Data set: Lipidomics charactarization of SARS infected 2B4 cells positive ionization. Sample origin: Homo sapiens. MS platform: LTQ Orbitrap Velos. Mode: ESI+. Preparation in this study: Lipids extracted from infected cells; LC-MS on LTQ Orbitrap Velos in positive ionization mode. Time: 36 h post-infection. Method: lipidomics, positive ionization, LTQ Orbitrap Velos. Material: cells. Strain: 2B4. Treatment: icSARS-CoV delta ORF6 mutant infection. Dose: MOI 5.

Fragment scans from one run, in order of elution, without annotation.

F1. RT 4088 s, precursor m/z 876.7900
| m/z (Th) | Intensity |
| ----- | ----- |
| 551.5239 | 56 |
| 552.5110 | 105 |
| 553.5311 | 94 |
| 574.5294 | 96 |
| 575.5412 | 266 |
| 576.5432 | 460 |
| 577.5613 | 796 |
| 578.5604 | 413 |
| 579.5510 | 435 |
| 601.5527 | 120 |
| 602.5560 | 497 |
| 603.5504 | 756 |
| 604.5781 | 194 |
| 605.5681 | 281 |
| 630.5673 | 35 |
| 631.5769 | 52 |
| 841.8029 | 172 |
| 859.8091 | 999 |

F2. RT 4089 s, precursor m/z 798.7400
| m/z (Th) | Intensity |
| ----- | ----- |
| 183.9760 | 24 |
| 459.2430 | 19 |
| 460.3558 | 15 |
| 495.4789 | 21 |
| 496.4437 | 49 |
| 497.4235 | 55 |
| 523.4832 | 260 |
| 524.4796 | 908 |
| 525.4749 | 999 |
| 526.3826 | 13 |
| 551.5137 | 142 |
| 552.5024 | 517 |
| 553.4977 | 669 |
| 554.3346 | 15 |
| 580.5258 | 15 |
| 581.6169 | 25 |
| 664.5526 | 23 |
| 739.4843 | 15 |

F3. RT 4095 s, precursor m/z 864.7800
| m/z (Th) | Intensity |
| ----- | ----- |
| 550.5002 | 105 |
| 551.5174 | 119 |
| 563.5389 | 292 |
| 564.5294 | 924 |
| 565.5190 | 999 |
| 576.5403 | 50 |
| 577.5436 | 241 |
| 578.5485 | 635 |
| 579.5455 | 709 |
| 589.5391 | 134 |
| 590.5383 | 515 |
| 591.5327 | 655 |
| 592.5521 | 115 |
| 593.5654 | 132 |
| 604.5585 | 140 |
| 605.5599 | 176 |
| 619.5628 | 64 |
| 847.7797 | 507 |

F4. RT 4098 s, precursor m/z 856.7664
| m/z (Th) | Intensity |
| ----- | ----- |
| 184.0011 | 35 |
| 313.1920 | 22 |
| 509.5215 | 701 |
| 535.5362 | 66 |
| 573.5063 | 21 |
| 583.5396 | 17 |
| 585.5574 | 12 |
| 597.5149 | 105 |
| 598.4778 | 13 |
| 599.5344 | 75 |
| 601.5490 | 17 |
| 611.5851 | 292 |
| 769.6084 | 10 |
| 797.6039 | 12 |
| 839.7659 | 999 |
| 840.5814 | 44 |

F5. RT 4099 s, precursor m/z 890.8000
| m/z (Th) | Intensity |
| ----- | ----- |
| 575.5381 | 24 |
| 576.5523 | 92 |
| 577.5429 | 91 |
| 589.5641 | 243 |
| 590.5672 | 871 |
| 591.5649 | 999 |
| 592.5506 | 40 |
| 593.6002 | 31 |
| 602.5812 | 22 |
| 603.5730 | 141 |
| 604.5717 | 448 |
| 605.5698 | 548 |
| 616.6150 | 37 |
| 617.5463 | 71 |
| 618.5870 | 83 |
| 619.5828 | 112 |
| 855.9015 | 45 |
| 873.8127 | 548 |

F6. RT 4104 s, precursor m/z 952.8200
| m/z (Th) | Intensity |
| ----- | ----- |
| 312.2167 | 17 |
| 315.2143 | 23 |
| 339.2598 | 24 |
| 577.5505 | 67 |
| 603.5599 | 256 |
| 605.5720 | 108 |
| 606.5753 | 308 |
| 607.5737 | 287 |
| 625.5435 | 16 |
| 631.5735 | 26 |
| 650.5431 | 38 |
| 651.5665 | 62 |
| 652.5618 | 37 |
| 653.5707 | 409 |
| 679.5950 | 61 |
| 917.8211 | 51 |
| 935.8216 | 999 |
| 936.7911 | 17 |

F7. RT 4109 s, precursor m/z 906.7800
| m/z (Th) | Intensity |
| ----- | ----- |
| 573.4637 | 41 |
| 574.5378 | 43 |
| 599.4128 | 33 |
| 600.6075 | 34 |
| 605.5242 | 55 |
| 606.5898 | 94 |
| 607.5355 | 62 |
| 622.5457 | 28 |
| 623.6125 | 106 |
| 624.6234 | 98 |
| 625.6672 | 24 |
| 647.6399 | 21 |
| 649.5392 | 320 |
| 650.6393 | 133 |
| 678.7001 | 23 |
| 847.7531 | 53 |
| 889.8849 | 85 |
| 906.7791 | 999 |

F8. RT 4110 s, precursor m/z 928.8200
| m/z (Th) | Intensity |
| ----- | ----- |
| 577.5452 | 82 |
| 578.5629 | 156 |
| 579.6447 | 168 |
| 582.5399 | 25 |
| 601.6118 | 36 |
| 604.6799 | 26 |
| 605.6445 | 35 |
| 627.5793 | 48 |
| 628.6059 | 119 |
| 629.6055 | 123 |
| 645.5828 | 53 |
| 653.6439 | 24 |
| 654.5900 | 118 |
| 655.6009 | 137 |
| 673.5845 | 40 |
| 893.8148 | 52 |
| 911.8356 | 999 |
| 912.5546 | 33 |

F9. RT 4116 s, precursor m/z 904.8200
| m/z (Th) | Intensity |
| ----- | ----- |
| 576.5312 | 16 |
| 577.5392 | 23 |
| 603.6096 | 252 |
| 604.6002 | 863 |
| 605.6013 | 999 |
| 607.6876 | 12 |
| 631.5889 | 12 |
| 633.6353 | 18 |
| 869.8875 | 19 |
| 887.8735 | 362 |
| 904.8256 | 18 |

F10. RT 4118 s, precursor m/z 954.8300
| m/z (Th) | Intensity |
| ----- | ----- |
| 578.5513 | 25 |
| 604.5885 | 29 |
| 605.5837 | 62 |
| 606.5804 | 133 |
| 607.6077 | 130 |
| 626.5870 | 41 |
| 627.5835 | 53 |
| 632.5952 | 42 |
| 633.6186 | 44 |
| 652.6028 | 86 |
| 653.5818 | 133 |
| 654.5976 | 117 |
| 655.5997 | 143 |
| 680.6163 | 48 |
| 681.6423 | 65 |
| 919.9067 | 43 |
| 937.8359 | 999 |
| 938.4796 | 37 |

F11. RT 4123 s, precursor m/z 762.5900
| m/z (Th) | Intensity |
| ----- | ----- |
| 184.0131 | 999 |
| 184.9972 | 243 |
| 186.0044 | 99 |
| 378.2961 | 38 |
| 385.2233 | 11 |
| 504.9408 | 11 |
| 506.3710 | 12 |
| 577.6423 | 285 |
| 621.6516 | 19 |
| 744.5213 | 22 |

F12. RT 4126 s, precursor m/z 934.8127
| m/z (Th) | Intensity |
| ----- | ----- |
| 283.0288 | 40 |
| 286.9246 | 24 |
| 589.5203 | 241 |
| 606.5397 | 23 |
| 625.6847 | 31 |
| 626.5260 | 23 |
| 629.6932 | 23 |
| 630.6879 | 25 |
| 635.6027 | 36 |
| 649.5707 | 58 |
| 650.6163 | 67 |
| 651.5090 | 170 |
| 652.5287 | 205 |
| 654.6534 | 31 |
| 674.5858 | 169 |
| 675.4600 | 178 |
| 917.8624 | 282 |
| 934.8124 | 999 |

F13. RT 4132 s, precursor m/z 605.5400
| m/z (Th) | Intensity |
| ----- | ----- |
| 135.0659 | 90 |
| 149.0734 | 80 |
| 165.1050 | 66 |
| 247.2278 | 217 |
| 248.2219 | 143 |
| 249.2332 | 82 |
| 265.2279 | 999 |
| 266.2278 | 652 |
| 267.2277 | 420 |
| 293.2806 | 75 |
| 321.2509 | 229 |
| 322.2545 | 177 |
| 323.2506 | 100 |
| 339.2784 | 68 |
| 340.2996 | 125 |
| 341.3184 | 149 |
| 530.5490 | 107 |
| 531.5452 | 212 |

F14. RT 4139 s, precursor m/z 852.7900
| m/z (Th) | Intensity |
| ----- | ----- |
| 523.5129 | 16 |
| 524.5258 | 42 |
| 525.5176 | 27 |
| 549.5667 | 21 |
| 550.5473 | 66 |
| 551.5600 | 231 |
| 552.5521 | 508 |
| 553.5279 | 388 |
| 554.1592 | 18 |
| 577.5978 | 324 |
| 578.5635 | 999 |
| 579.5273 | 899 |
| 580.1969 | 44 |
| 605.5911 | 20 |
| 606.5863 | 73 |
| 607.5878 | 79 |
| 834.8002 | 50 |
| 835.8066 | 113 |

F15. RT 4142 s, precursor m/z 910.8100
| m/z (Th) | Intensity |
| ----- | ----- |
| 131.8818 | 47 |
| 184.0721 | 146 |
| 214.7729 | 50 |
| 257.2554 | 48 |
| 260.8984 | 45 |
| 266.2263 | 50 |
| 283.0169 | 999 |
| 284.0197 | 114 |
| 313.2492 | 242 |
| 314.2527 | 168 |
| 341.3034 | 111 |
| 342.3081 | 88 |
| 369.2755 | 60 |
| 580.5290 | 72 |
| 627.5228 | 82 |
| 628.5294 | 80 |
| 636.8630 | 58 |
| 650.5201 | 131 |

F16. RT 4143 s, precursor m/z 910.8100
| m/z (Th) | Intensity |
| ----- | ----- |
| 282.9835 | 191 |
| 313.3105 | 112 |
| 314.2703 | 68 |
| 564.6612 | 118 |
| 565.6052 | 74 |
| 579.6107 | 121 |
| 580.5569 | 153 |
| 625.5791 | 145 |
| 626.5737 | 354 |
| 627.6195 | 147 |
| 628.5864 | 239 |
| 649.5914 | 165 |
| 650.5868 | 999 |
| 651.6170 | 147 |
| 653.7147 | 109 |
| 654.6045 | 171 |
| 892.9060 | 146 |
| 893.9270 | 218 |

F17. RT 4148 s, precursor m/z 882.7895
| m/z (Th) | Intensity |
| ----- | ----- |
| 311.2160 | 42 |
| 537.5538 | 999 |
| 577.6558 | 44 |
| 578.5731 | 61 |
| 597.5457 | 71 |
| 598.6279 | 46 |
| 599.5448 | 598 |
| 600.5467 | 629 |
| 601.5353 | 70 |
| 603.5604 | 27 |
| 604.5649 | 32 |
| 609.5731 | 129 |
| 623.5537 | 46 |
| 625.5560 | 626 |
| 626.5643 | 323 |
| 627.6006 | 71 |
| 628.5487 | 33 |
| 865.8097 | 452 |

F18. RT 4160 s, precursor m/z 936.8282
| m/z (Th) | Intensity |
| ----- | ----- |
| 283.1001 | 64 |
| 589.5699 | 182 |
| 591.7028 | 123 |
| 606.6531 | 147 |
| 637.6931 | 218 |
| 649.4646 | 55 |
| 651.5633 | 100 |
| 652.6346 | 152 |
| 653.6167 | 186 |
| 654.6674 | 201 |
| 675.6295 | 118 |
| 676.6271 | 300 |
| 677.6974 | 229 |
| 678.6170 | 69 |
| 679.7437 | 96 |
| 680.8269 | 59 |
| 918.8433 | 74 |
| 919.8439 | 999 |

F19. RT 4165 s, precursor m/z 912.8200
| m/z (Th) | Intensity |
| ----- | ----- |
| 283.0414 | 286 |
| 289.2125 | 106 |
| 554.5425 | 114 |
| 563.6898 | 100 |
| 564.6782 | 181 |
| 565.7346 | 126 |
| 606.6180 | 155 |
| 627.5918 | 567 |
| 628.5784 | 999 |
| 629.6273 | 193 |
| 630.6094 | 357 |
| 631.6380 | 137 |
| 651.7383 | 156 |
| 652.6416 | 933 |
| 656.7272 | 286 |
| 814.8576 | 141 |
| 894.8926 | 939 |
| 895.9267 | 618 |

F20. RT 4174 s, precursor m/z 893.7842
| m/z (Th) | Intensity |
| ----- | ----- |
| 313.2219 | 143 |
| 369.2690 | 43 |
| 563.5651 | 999 |
| 579.5714 | 79 |
| 580.5448 | 54 |
| 592.5629 | 92 |
| 593.5735 | 164 |
| 594.5814 | 119 |
| 605.5775 | 48 |
| 606.6292 | 45 |
| 611.5667 | 475 |
| 619.5893 | 63 |
| 620.5865 | 47 |
| 637.5960 | 66 |
| 651.5819 | 253 |
| 653.5885 | 170 |
| 875.8229 | 86 |
| 876.9026 | 80 |

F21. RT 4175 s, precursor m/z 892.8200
| m/z (Th) | Intensity |
| ----- | ----- |
| 564.5483 | 74 |
| 565.5476 | 63 |
| 577.5630 | 139 |
| 578.5545 | 431 |
| 579.5868 | 461 |
| 590.5558 | 133 |
| 591.5729 | 394 |
| 592.5778 | 895 |
| 593.5706 | 999 |
| 603.5859 | 71 |
| 604.5864 | 242 |
| 605.5815 | 329 |
| 606.5971 | 158 |
| 607.6036 | 164 |
| 617.5992 | 77 |
| 618.5999 | 348 |
| 619.5909 | 396 |
| 875.8450 | 479 |

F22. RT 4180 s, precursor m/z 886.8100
| m/z (Th) | Intensity |
| ----- | ----- |
| 282.9746 | 66 |
| 537.5716 | 96 |
| 538.5616 | 249 |
| 539.5549 | 192 |
| 564.6914 | 26 |
| 587.5518 | 41 |
| 589.6637 | 40 |
| 601.6170 | 32 |
| 602.5974 | 26 |
| 603.5797 | 24 |
| 612.5484 | 84 |
| 613.5817 | 115 |
| 626.5529 | 48 |
| 627.6315 | 68 |
| 628.6664 | 28 |
| 629.5632 | 38 |
| 868.9374 | 64 |
| 869.8304 | 999 |

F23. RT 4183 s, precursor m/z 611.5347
| m/z (Th) | Intensity |
| ----- | ----- |
| 141.1370 | 120 |
| 199.0712 | 116 |
| 213.2045 | 119 |
| 225.2077 | 373 |
| 263.2372 | 159 |
| 281.2382 | 819 |
| 285.2348 | 116 |
| 295.2266 | 999 |
| 307.3372 | 173 |
| 313.2545 | 205 |
| 325.2880 | 153 |
| 343.2816 | 102 |
| 355.0548 | 598 |
| 356.0599 | 672 |
| 357.0385 | 302 |
| 369.2795 | 893 |
| 371.3342 | 552 |
| 594.1818 | 121 |

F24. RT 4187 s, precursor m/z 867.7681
| m/z (Th) | Intensity |
| ----- | ----- |
| 295.2375 | 41 |
| 313.2403 | 151 |
| 369.2686 | 43 |
| 537.5558 | 999 |
| 566.6478 | 38 |
| 567.5657 | 43 |
| 568.5773 | 38 |
| 579.5793 | 47 |
| 580.5746 | 35 |
| 592.5810 | 37 |
| 593.5961 | 86 |
| 594.5815 | 80 |
| 611.5895 | 521 |
| 625.5618 | 189 |
| 627.5820 | 171 |
| 639.5887 | 55 |
| 849.8435 | 68 |
| 850.8502 | 26 |

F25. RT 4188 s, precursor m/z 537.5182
| m/z (Th) | Intensity |
| ----- | ----- |
| 127.0277 | 93 |
| 141.0070 | 140 |
| 155.0789 | 315 |
| 169.1514 | 149 |
| 183.2231 | 95 |
| 225.1517 | 403 |
| 239.1978 | 166 |
| 263.2279 | 209 |
| 281.2386 | 889 |
| 282.1613 | 163 |
| 297.3087 | 263 |
| 307.3670 | 97 |
| 308.3827 | 178 |
| 504.0656 | 297 |
| 505.1830 | 94 |
| 519.3562 | 254 |
| 520.1232 | 999 |
| 521.1376 | 322 |

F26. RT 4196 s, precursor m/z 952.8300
| m/z (Th) | Intensity |
| ----- | ----- |
| 293.1976 | 35 |
| 311.1919 | 63 |
| 341.2783 | 24 |
| 605.5897 | 19 |
| 607.5871 | 999 |
| 608.5500 | 18 |
| 623.5613 | 23 |
| 651.5575 | 247 |
| 653.6457 | 17 |
| 679.5894 | 32 |
| 917.9116 | 11 |
| 935.8532 | 309 |

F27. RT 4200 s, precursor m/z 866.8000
| m/z (Th) | Intensity |
| ----- | ----- |
| 552.5459 | 163 |
| 553.5311 | 185 |
| 563.5372 | 95 |
| 564.5455 | 372 |
| 565.5639 | 550 |
| 566.5552 | 681 |
| 567.5615 | 675 |
| 577.5834 | 198 |
| 578.5659 | 609 |
| 579.5682 | 753 |
| 580.5585 | 246 |
| 581.5761 | 251 |
| 591.5870 | 214 |
| 592.5841 | 851 |
| 593.5707 | 999 |
| 606.5746 | 84 |
| 607.5990 | 125 |
| 849.8113 | 305 |

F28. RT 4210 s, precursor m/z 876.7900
| m/z (Th) | Intensity |
| ----- | ----- |
| 549.5269 | 17 |
| 551.5438 | 17 |
| 575.5200 | 97 |
| 576.5722 | 15 |
| 577.5397 | 999 |
| 578.1870 | 52 |
| 579.5394 | 90 |
| 603.5557 | 503 |
| 604.5833 | 13 |
| 605.5679 | 72 |
| 607.6065 | 12 |
| 859.7924 | 156 |

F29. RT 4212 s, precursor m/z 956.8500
| m/z (Th) | Intensity |
| ----- | ----- |
| 575.4949 | 50 |
| 601.5363 | 173 |
| 603.5505 | 250 |
| 608.6494 | 29 |
| 609.6874 | 31 |
| 629.5844 | 222 |
| 631.6086 | 148 |
| 633.6130 | 24 |
| 634.6628 | 54 |
| 635.6240 | 53 |
| 654.5877 | 78 |
| 655.6733 | 81 |
| 657.6166 | 743 |
| 659.7028 | 144 |
| 683.6722 | 35 |
| 685.7232 | 70 |
| 921.8602 | 88 |
| 939.8622 | 999 |

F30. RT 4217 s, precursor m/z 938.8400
| m/z (Th) | Intensity |
| ----- | ----- |
| 283.0812 | 139 |
| 313.2113 | 193 |
| 314.3159 | 134 |
| 591.6506 | 224 |
| 592.6739 | 473 |
| 593.5471 | 444 |
| 607.7102 | 222 |
| 608.6453 | 299 |
| 639.8265 | 99 |
| 651.6140 | 131 |
| 653.6700 | 609 |
| 654.6110 | 831 |
| 655.5668 | 236 |
| 656.7012 | 237 |
| 678.6586 | 307 |
| 682.7001 | 145 |
| 920.9432 | 318 |
| 921.9668 | 999 |
